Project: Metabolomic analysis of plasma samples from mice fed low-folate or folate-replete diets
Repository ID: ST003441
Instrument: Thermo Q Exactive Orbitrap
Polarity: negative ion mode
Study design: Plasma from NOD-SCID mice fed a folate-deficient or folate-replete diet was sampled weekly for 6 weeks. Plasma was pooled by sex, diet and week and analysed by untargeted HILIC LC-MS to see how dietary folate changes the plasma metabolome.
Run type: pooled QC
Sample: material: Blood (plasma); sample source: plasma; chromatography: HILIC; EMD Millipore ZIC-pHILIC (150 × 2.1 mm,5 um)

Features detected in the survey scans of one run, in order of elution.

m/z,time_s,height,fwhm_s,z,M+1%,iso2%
603.773,1101,3.3e4,8,-,-,-
762.724,1101,2.9e4,10,-,-,-
684.742,1101,2.8e4,15,-,-,-
469.825,1101,2.8e4,16,-,-,-
408.914,1101,2.5e4,12,-,-,-
644.748,1103,8.5e4,12,-,-,-
750.715,1103,6.7e4,8,-,-,-
125.005,1103,6.1e4,16,-,-,-
856.680,1103,5.5e4,11,-,-,-
302.949,1103,4.0e4,12,-,-,-
461.838,1103,3.9e4,14,-,-,-
815.705,1103,2.7e4,7,-,-,-
131.013,1103,2.7e4,13,-,-,-
371.848,1103,2.6e4,12,-,-,-
140.940,1104,4.6e4,19,-,-,-
872.654,1104,4.4e4,11,-,-,-
611.762,1104,3.8e4,7,-,-,-
196.985,1104,3.7e4,16,-,-,-
114.936,1104,3.6e4,36,-,-,-
106.994,1104,3.2e4,12,-,-,-
583.778,1104,3.1e4,10,-,-,-
689.744,1104,3.1e4,8,-,-,-
717.727,1104,3.1e4,7,-,-,-
778.697,1104,2.5e4,7,-,-,-
770.710,1104,2.4e4,8,-,-,-
538.781,1105,1.0e5,17,-,-,-
660.722,1105,5.9e4,13,-,-,-
312.876,1105,4.2e4,30,-,-,-
599.751,1105,2.8e4,12,-,-,-
697.731,1105,2.3e4,6,-,-,-
432.817,1106,2.6e5,24,1,9,16
200.943,1106,1.4e5,19,-,-,-
125.900,1106,7.4e4,17,-,-,-
578.775,1106,6.6e4,17,-,-,-
888.627,1106,3.8e4,10,-,-,-
477.812,1106,3.4e4,12,-,-,-
474.807,1106,2.8e4,22,-,-,-
978.619,1106,2.7e4,10,-,-,-
156.952,1108,2.4e5,21,-,-,-
182.932,1108,1.8e5,19,-,-,-
424.830,1108,7.7e4,12,1,28,-
74.968,1108,5.2e4,21,-,-,-
766.689,1108,5.1e4,16,-,-,-
485.799,1108,3.6e4,16,-,-,-
904.600,1108,2.8e4,13,-,-,-
672.730,1108,2.6e4,13,-,-,-
596.746,1108,2.3e4,15,-,-,-
366.845,1109,2.7e5,30,-,-,-
472.810,1109,1.4e5,24,-,-,-
154.916,1109,1.1e5,17,-,-,-
554.757,1109,8.4e4,19,-,-,-
222.924,1109,5.8e4,24,-,-,-
782.662,1109,5.0e4,12,-,-,-
246.905,1109,4.8e4,40,-,-,-
594.749,1109,4.5e4,22,-,-,-
368.843,1109,4.4e4,30,-,-,-
440.804,1109,3.5e4,17,1,39,-
493.786,1109,3.1e4,12,-,-,-
501.773,1109,2.7e4,15,-,-,-
700.716,1109,2.5e4,12,-,-,-
591.765,1109,2.3e4,13,-,-,-
448.791,1110,1.8e5,22,1,8,-
488.783,1110,1.1e5,23,-,-,-
676.697,1110,4.3e4,18,-,-,-
798.636,1110,4.0e4,13,-,-,-
490.781,1110,3.8e4,19,-,-,-
94.978,1110,2.7e4,25,-,-,-
688.706,1110,2.5e4,16,-,-,-
276.854,1111,1.9e5,22,-,-,-
139.976,1111,1.7e5,21,-,-,-
118.958,1111,1.5e5,21,-,-,-
504.757,1111,7.7e4,17,-,-,-
384.817,1111,5.2e4,23,-,-,-
216.916,1111,3.6e4,18,-,-,-
236.862,1112,1.8e5,17,-,-,-
198.906,1112,9.2e4,18,-,-,-
262.878,1112,5.9e4,29,-,-,-
344.824,1112,5.8e4,18,-,-,-
278.852,1112,4.0e4,24,-,-,-
238.860,1112,3.9e4,21,-,-,-
292.828,1112,3.5e4,16,-,-,-
97.984,1112,3.1e4,19,-,-,-
692.671,1112,2.7e4,16,-,-,-
626.698,1112,2.6e4,12,-,-,-
320.845,1112,2.4e4,13,-,-,-
382.819,1114,1.9e5,22,-,-,-
464.765,1114,1.2e5,18,-,-,-
570.730,1114,6.3e4,17,-,-,-
610.724,1114,4.4e4,18,-,-,-
450.789,1114,4.4e4,19,-,-,-
520.731,1114,3.9e4,15,-,-,-
586.704,1114,3.7e4,15,-,-,-
506.755,1114,3.0e4,16,-,-,-
414.767,1114,2.9e4,15,-,-,-
304.870,1114,2.5e4,27,-,-,-
342.827,1115,2.3e5,22,-,-,-
398.793,1115,9.7e4,18,-,-,-
172.918,1115,3.6e4,41,-,-,-
358.801,1116,8.2e4,18,-,-,-
480.739,1116,4.9e4,16,-,-,-
466.763,1116,3.4e4,15,-,-,-
125.900,1117,7.1e4,21,-,-,-
400.791,1117,3.0e4,21,-,-,-
360.798,1117,2.7e4,16,-,-,-
328.850,1118,5.5e4,27,-,-,-
154.063,1120,3.1e4,25,-,-,-
482.779,1121,2.7e4,22,-,-,-
262.904,1122,2.4e4,6,-,-,-
466.805,1126,2.5e4,21,-,-,-
114.936,1128,3.4e4,15,-,-,-
125.900,1129,5.0e4,10,-,-,-
393.958,1129,3.0e4,34,-,-,-
344.854,1133,3.9e4,39,-,-,-
410.825,1133,2.6e4,45,-,-,-
80.965,1139,1.9e5,16,-,-,-
158.909,1139,4.7e4,36,-,-,-
125.900,1140,4.8e4,6,-,-,-
157.910,1143,3.0e4,40,-,-,-
160.910,1146,4.9e4,35,-,-,-
125.900,1151,5.9e4,11,-,-,-
232.937,1152,2.5e4,23,-,-,-
114.936,1154,3.6e4,22,-,-,-
125.900,1157,4.6e4,5,-,-,-
114.936,1164,2.8e4,5,-,-,-
125.900,1169,5.1e4,29,-,-,-
114.936,1179,3.3e4,13,-,-,-
172.951,1186,2.5e4,23,-,-,-
